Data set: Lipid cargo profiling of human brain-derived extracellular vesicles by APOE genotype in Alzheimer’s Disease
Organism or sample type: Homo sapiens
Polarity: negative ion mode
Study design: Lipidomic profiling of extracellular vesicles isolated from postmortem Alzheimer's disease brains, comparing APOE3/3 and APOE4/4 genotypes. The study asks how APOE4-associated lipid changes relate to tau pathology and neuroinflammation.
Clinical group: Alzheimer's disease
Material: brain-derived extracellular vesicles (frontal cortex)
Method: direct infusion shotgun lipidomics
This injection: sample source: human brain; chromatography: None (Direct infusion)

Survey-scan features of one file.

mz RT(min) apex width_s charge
819.553 3.59 2.8e4 4 -
744.493 3.59 2.8e4 6 -
942.870 3.59 2.7e4 7 -
686.604 3.60 7.9e4 16 1
930.636 3.60 7.6e4 4 -
852.577 3.60 7.5e4 4 -
932.524 3.60 7.3e4 5 -
850.648 3.60 6.1e4 5 1
810.566 3.60 5.6e4 3 -
782.531 3.60 5.3e4 23 -
974.790 3.60 5.2e4 3 -
812.582 3.60 5.1e4 4 -
807.553 3.60 5.0e4 4 -
711.627 3.60 5.0e4 8 -
901.547 3.60 4.8e4 23 -
890.603 3.60 4.8e4 12 -
749.532 3.60 4.7e4 16 -
728.526 3.60 4.7e4 23 -
808.565 3.60 4.6e4 6 -
837.584 3.60 4.5e4 3 -
737.492 3.60 4.2e4 10 -
630.551 3.60 4.2e4 7 -
854.521 3.60 4.2e4 9 -
823.531 3.60 4.0e4 8 -
755.543 3.60 4.0e4 17 -
866.659 3.60 4.0e4 3 -
682.508 3.60 3.9e4 19 -
809.532 3.60 3.9e4 13 -
714.302 3.60 3.9e4 5 -
810.946 3.60 3.7e4 20 -
614.492 3.60 3.7e4 4 -
682.575 3.60 3.7e4 6 -
965.561 3.60 3.7e4 5 -
875.613 3.60 3.5e4 16 -
856.499 3.60 3.4e4 7 -
925.811 3.60 3.3e4 3 -
757.467 3.60 3.2e4 8 -
854.936 3.60 3.2e4 5 -
727.529 3.60 3.2e4 3 -
826.584 3.60 3.1e4 3 -
788.976 3.60 3.0e4 5 -
805.543 3.61 4.4e4 5 -
661.548 3.61 4.2e4 20 -
798.531 3.61 4.0e4 5 -
843.633 3.61 2.8e4 5 -
845.631 3.62 3.0e4 6 -
599.529 3.65 2.6e4 3 -
876.652 3.65 4.5e4 13 -
754.576 3.65 4.4e4 24 -
773.554 3.65 4.2e4 5 -
718.539 3.65 4.2e4 9 -
765.553 3.65 3.9e4 5 -
823.566 3.65 3.7e4 6 -
958.923 3.65 3.7e4 15 -
821.535 3.65 3.6e4 7 -
944.805 3.65 3.5e4 4 -
627.560 3.65 3.3e4 7 -
839.642 3.65 3.2e4 8 -
890.669 3.65 3.1e4 5 -
878.667 3.65 3.1e4 9 -
815.527 3.65 2.9e4 3 -
859.627 3.65 2.8e4 5 -
558.315 3.65 2.6e4 7 -
638.368 3.67 3.6e4 9 -
826.560 3.67 3.1e4 4 -
846.622 3.67 2.9e4 4 -
863.613 3.67 2.9e4 6 -
756.555 3.67 2.4e4 5 -
606.378 3.67 2.2e4 4 -
736.405 3.68 2.4e4 5 -
660.524 3.70 2.2e4 5 -
703.507 3.71 2.3e4 4 -
559.954 3.72 7.5e4 4 -
742.941 3.72 7.2e4 7 -
642.947 3.72 6.5e4 5 -
592.949 3.72 6.0e4 6 -
692.943 3.72 4.9e4 7 -
626.952 3.72 4.7e4 3 -
775.936 3.72 4.1e4 3 -
920.926 3.72 3.8e4 9 -
976.871 3.72 2.9e4 6 -
876.878 3.72 4.0e4 9 -
788.976 3.72 3.3e4 5 -
844.608 3.74 7.8e4 5 -
800.509 3.74 7.4e4 9 -
742.498 3.74 6.8e4 13 -
776.556 3.74 6.3e4 18 -
714.501 3.74 6.2e4 12 -
696.374 3.74 5.6e4 11 -
739.004 3.74 5.3e4 4 -
659.948 3.74 4.7e4 4 -
859.534 3.74 4.5e4 14 1
850.524 3.74 4.2e4 14 -
608.357 3.74 4.1e4 11 -
727.529 3.74 4.1e4 6 -
830.554 3.74 4.1e4 7 -
692.379 3.74 4.0e4 4 -
644.559 3.74 4.0e4 6 -
837.584 3.74 3.9e4 8 -
805.543 3.74 3.9e4 4 -
